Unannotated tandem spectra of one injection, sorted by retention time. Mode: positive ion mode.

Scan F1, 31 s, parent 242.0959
106.065   9; 201.069   6; 242.096   1000

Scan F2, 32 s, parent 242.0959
101.013   63; 125.007   63; 140.086   101; 151.042   88; 156.013   56; 158.207   69; 170.096   334; 179.173   133; 180.181   394; 182.162   313; 198.091   119; 224.173   1000; 225.184   936

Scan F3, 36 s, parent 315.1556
101.074   102; 167.089   101; 187.105   468; 191.830   114; 212.213   141; 215.240   95; 242.232   141; 255.177   137; 256.824   328; 269.236   167; 271.115   201; 283.178   118; 297.245   1000; 298.207   335

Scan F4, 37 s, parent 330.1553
118.006   120; 186.186   126; 207.181   1000; 244.933   124; 252.820   86; 257.115   85; 258.117   86; 270.205   146; 271.119   161; 272.032   196; 295.189   133; 311.202   136; 312.293   305; 313.191   533

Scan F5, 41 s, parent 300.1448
98.082   50; 122.997   69; 192.930   49; 200.083   73; 227.108   64; 237.999   51; 239.995   138; 282.133   887; 283.054   1000; 284.186   87

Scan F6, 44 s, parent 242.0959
106.065   18; 186.058   5; 196.080   5; 201.069   14; 214.089   6; 242.096   1000

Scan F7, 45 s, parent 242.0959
84.099   71; 126.064   132; 137.102   95; 153.995   162; 183.147   168; 184.110   102; 184.974   120; 198.109   77; 200.145   551; 200.843   68; 214.204   250; 223.115   285; 224.173   1000; 225.198   254

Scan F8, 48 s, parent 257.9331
88.041   84; 157.983   107; 158.809   66; 170.138   140; 170.985   62; 184.053   98; 197.970   103; 208.995   111; 215.000   50; 222.152   53; 225.052   174; 239.945   1000; 241.071   380; 250.230   117

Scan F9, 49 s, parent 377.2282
116.052   217; 144.063   216; 180.904   150; 227.949   142; 240.920   153; 256.893   285; 260.862   582; 278.851   831; 278.883   142; 292.874   235; 296.864   1000; 316.821   191; 336.192   155; 340.825   252

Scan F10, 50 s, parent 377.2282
113.954   99; 261.129   115; 278.962   163; 289.231   85; 292.939   119; 316.924   537; 319.104   152; 323.159   102; 331.163   104; 341.162   138; 347.133   98; 350.789   90; 358.836   1000; 360.021   281

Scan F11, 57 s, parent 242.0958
106.065   15; 171.113   6; 186.058   5; 201.069   15; 214.090   6; 242.096   1000

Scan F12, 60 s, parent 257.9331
57.029   57; 170.066   51; 180.094   51; 184.057   124; 186.011   71; 197.995   55; 199.197   60; 200.017   55; 202.187   172; 215.179   52; 229.115   158; 239.173   157; 240.117   1000; 241.098   376

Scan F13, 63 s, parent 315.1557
113.090   80; 129.104   87; 191.025   109; 212.221   115; 227.172   103; 239.199   84; 255.062   264; 256.981   430; 269.255   365; 271.185   160; 273.093   85; 279.185   98; 297.120   1000; 298.077   89

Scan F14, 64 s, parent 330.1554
119.028   103; 176.853   185; 207.201   1000; 213.264   92; 243.015   117; 245.066   122; 253.148   81; 270.146   94; 272.149   430; 288.246   120; 307.209   130; 312.169   917; 313.222   379; 321.942   121

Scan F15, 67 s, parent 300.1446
88.101   59; 100.999   51; 200.089   115; 201.192   63; 214.167   56; 221.064   65; 226.079   66; 228.286   59; 241.092   60; 261.985   59; 272.112   97; 279.992   76; 282.216   998; 283.236   1000

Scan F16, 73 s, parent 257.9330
137.051   118; 156.105   248; 182.109   70; 185.122   78; 187.239   128; 197.211   105; 198.165   123; 199.217   86; 213.124   105; 214.082   134; 216.899   251; 222.937   234; 240.122   1000; 241.154   657

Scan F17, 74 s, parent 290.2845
129.021   42; 167.201   48; 169.098   78; 185.085   52; 227.176   202; 249.291   50; 272.170   205; 273.139   1000

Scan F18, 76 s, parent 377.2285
144.062   115; 240.916   200; 256.893   259; 260.862   415; 261.044   118; 278.851   892; 278.877   172; 292.874   112; 296.863   1000; 316.818   239; 334.830   137; 336.191   113; 340.828   169; 358.840   135

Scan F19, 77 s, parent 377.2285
123.070   91; 278.844   173; 287.093   90; 303.169   109; 311.056   122; 316.816   381; 318.010   211; 318.860   199; 332.978   162; 336.274   163; 341.101   60; 349.828   161; 358.982   1000; 360.162   316

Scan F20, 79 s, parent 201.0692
67.046   272; 85.113   197; 114.021   576; 124.061   177; 141.881   725; 160.102   576; 166.185   369; 168.989   1000; 171.933   285; 183.204   653; 184.111   789

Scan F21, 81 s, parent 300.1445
97.134   55; 99.942   47; 193.079   64; 218.974   81; 229.096   47; 237.147   43; 241.199   63; 241.997   208; 258.221   82; 264.043   64; 268.145   53; 272.012   58; 282.156   533; 283.083   1000

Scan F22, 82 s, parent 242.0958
106.065   18; 201.069   13; 242.096   1000

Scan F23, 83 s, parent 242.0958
111.091   97; 131.001   125; 155.089   237; 168.131   230; 169.185   86; 182.107   479; 183.193   113; 189.230   96; 197.144   119; 197.851   119; 198.762   141; 214.168   237; 224.213   1000; 225.233   272

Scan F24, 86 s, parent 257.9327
126.858   52; 128.109   61; 154.016   52; 156.123   122; 157.099   62; 165.042   121; 170.062   114; 198.204   51; 211.945   48; 214.980   206; 216.136   254; 222.196   182; 234.968   71; 240.115   1000

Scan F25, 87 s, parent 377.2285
128.954   208; 144.063   176; 164.930   166; 256.892   282; 260.863   678; 261.042   143; 274.891   195; 278.851   948; 292.877   119; 296.863   1000; 316.818   223; 336.193   212; 340.827   332; 358.836   170

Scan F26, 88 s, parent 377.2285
144.102   232; 170.023   100; 272.841   167; 278.991   182; 283.076   116; 292.221   80; 316.933   723; 319.213   110; 335.186   126; 347.694   104; 349.931   340; 359.005   1000; 360.240   187; 364.941   85

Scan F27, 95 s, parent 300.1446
151.018   72; 156.987   75; 158.106   81; 179.011   99; 212.193   70; 226.133   118; 237.804   93; 240.107   243; 241.748   164; 252.197   70; 256.188   165; 268.088   72; 282.222   1000; 283.128   646

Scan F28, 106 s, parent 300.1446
181.069   115; 187.184   62; 199.026   61; 205.180   62; 240.947   50; 242.142   44; 248.053   43; 256.263   45; 258.097   92; 268.091   72; 281.344   81; 282.177   619; 283.073   1000

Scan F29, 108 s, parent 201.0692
59.034   126; 115.054   131; 140.873   804; 142.110   511; 158.034   144; 158.818   106; 159.918   1000; 183.162   394; 184.020   302

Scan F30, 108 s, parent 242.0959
106.065   9; 201.070   6; 242.096   1000

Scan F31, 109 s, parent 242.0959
80.998   65; 88.049   65; 97.030   88; 154.202   161; 168.102   85; 168.827   104; 182.046   459; 183.007   184; 196.247   127; 200.122   91; 206.117   110; 214.241   121; 224.251   1000; 225.193   263

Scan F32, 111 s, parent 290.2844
169.015   90; 185.137   81; 227.135   254; 245.029   93; 248.170   114; 255.096   87; 262.241   42; 271.920   178; 273.026   1000

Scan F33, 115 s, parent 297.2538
108.954   41; 236.974   86; 243.138   44; 251.204   122; 261.114   143; 279.237   1000; 280.176   40

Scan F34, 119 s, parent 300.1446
98.885   82; 152.056   55; 157.205   63; 185.187   83; 213.127   53; 240.082   111; 241.026   77; 255.180   59; 256.178   99; 282.200   581; 283.134   1000

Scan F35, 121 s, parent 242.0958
106.065   10; 201.069   5; 242.096   1000

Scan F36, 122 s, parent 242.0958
100.137   74; 108.988   67; 111.106   227; 113.088   53; 172.195   64; 182.202   63; 184.092   54; 196.073   267; 200.161   208; 205.255   101; 214.151   344; 223.198   398; 224.130   1000; 225.083   463

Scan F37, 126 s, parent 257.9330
132.839   59; 142.090   53; 170.047   53; 202.202   45; 215.939   79; 225.253   54; 229.068   110; 240.050   1000; 241.007   277

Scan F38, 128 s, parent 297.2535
156.120   127; 168.996   41; 209.250   49; 233.276   40; 235.007   47; 237.045   97; 237.983   50; 243.181   82; 251.176   74; 261.239   128; 279.098   1000; 280.289   189

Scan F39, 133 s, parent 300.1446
136.975   65; 163.059   81; 168.047   64; 199.191   100; 212.124   177; 213.126   81; 236.962   95; 240.256   86; 257.009   58; 265.126   70; 266.142   169; 272.230   134; 282.116   792; 283.149   1000

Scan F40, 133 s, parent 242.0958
106.065   17; 242.097   1000

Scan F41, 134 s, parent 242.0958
111.148   84; 133.125   71; 154.852   82; 167.092   125; 182.097   352; 186.117   177; 196.238   85; 200.817   87; 207.090   98; 214.166   341; 215.085   68; 223.257   125; 224.069   1000; 224.973   206

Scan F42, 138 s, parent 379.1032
165.030   69; 195.042   460; 230.139   63; 259.022   266; 266.702   58; 268.052   59; 270.117   59; 297.270   64; 307.035   74; 307.678   59; 321.050   1000; 331.106   59; 337.169   107; 370.737   62

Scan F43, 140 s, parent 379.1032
287.342   47; 320.965   1000; 343.120   55; 360.164   47; 361.254   219; 370.711   117

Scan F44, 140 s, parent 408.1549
165.031   59; 195.042   603; 321.050   1000

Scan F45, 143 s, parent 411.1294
127.016   257; 197.057   145; 227.068   1000; 353.075   115; 368.226   70

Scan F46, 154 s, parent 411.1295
127.016   225; 128.954   139; 164.930   63; 176.999   55; 181.085   56; 197.059   174; 227.068   1000; 253.088   64; 254.090   84; 267.120   69; 287.070   54; 353.077   176; 361.380   56; 368.227   90

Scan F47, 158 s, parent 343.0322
123.037   233; 181.192   245; 183.096   207; 197.163   454; 211.010   324; 212.196   385; 243.271   277; 255.155   1000; 260.988   673; 269.266   420; 283.157   416; 285.313   272; 324.324   351; 325.205   366

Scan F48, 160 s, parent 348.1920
141.100   50; 169.962   97; 174.195   57; 209.200   49; 230.144   506; 263.032   182; 266.029   103; 290.192   1000; 312.345   91; 316.191   178; 329.328   65; 330.248   419; 331.304   159; 340.104   85

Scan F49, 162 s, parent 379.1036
319.279   104; 321.013   1000; 335.097   47; 361.177   121

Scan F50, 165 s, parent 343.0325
122.992   285; 137.011   231; 138.112   200; 181.121   259; 197.076   322; 211.178   404; 213.149   222; 243.195   275; 255.258   1000; 261.052   659; 268.942   288; 283.187   312; 311.188   210; 325.148   676

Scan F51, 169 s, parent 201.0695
69.009   44; 81.107   97; 113.050   58; 114.003   113; 119.078   64; 129.082   40; 156.174   96; 160.016   163; 166.204   212; 169.166   110; 182.154   1000; 183.132   521; 184.133   200

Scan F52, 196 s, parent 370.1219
88.105   74; 156.058   76; 202.070   49; 250.201   64; 283.243   152; 285.073   57; 294.135   167; 312.194   97; 322.144   1000; 323.124   88; 338.107   414; 351.736   124; 352.342   201; 353.221   206

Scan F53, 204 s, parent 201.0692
114.032   332; 131.148   105; 164.918   171; 168.852   179; 173.167   73; 183.114   1000; 184.095   387

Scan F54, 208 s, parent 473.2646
357.233   257; 385.147   153; 388.224   149; 391.166   141; 409.867   165; 413.130   462; 415.159   648; 417.306   374; 437.259   282; 441.218   203; 443.715   143; 454.468   397; 455.265   1000; 456.323   534

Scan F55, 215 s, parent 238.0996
113.085   187; 138.087   730; 150.864   184; 152.877   228; 166.116   574; 178.167   373; 179.201   197; 180.154   228; 181.200   344; 193.093   236; 196.986   492; 219.198   625; 220.184   1000; 221.118   506

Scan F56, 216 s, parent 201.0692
88.082   1000; 101.067   107; 113.131   114; 114.108   128; 122.866   164; 141.064   229; 142.181   349; 143.092   144; 157.974   160; 159.827   991; 181.856   144; 183.109   550; 184.145   219; 192.933   102

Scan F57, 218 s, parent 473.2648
249.110   237; 357.155   325; 371.209   296; 375.170   330; 388.055   429; 399.006   237; 413.310   239; 414.187   288; 415.237   860; 432.794   199; 437.113   386; 440.398   181; 454.109   468; 455.339   1000

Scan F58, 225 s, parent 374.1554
148.051   24; 176.082   503; 177.086   107; 374.156   1000

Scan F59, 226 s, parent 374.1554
147.993   182; 176.004   1000; 177.006   196; 338.089   93; 355.408   94; 356.247   188; 357.169   74

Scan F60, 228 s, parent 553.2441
121.939   56; 129.849   63; 195.043   163; 225.792   63; 277.934   60; 313.316   59; 319.043   61; 369.180   78; 439.129   553; 495.191   1000

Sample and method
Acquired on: LTQ Velos ETD
Run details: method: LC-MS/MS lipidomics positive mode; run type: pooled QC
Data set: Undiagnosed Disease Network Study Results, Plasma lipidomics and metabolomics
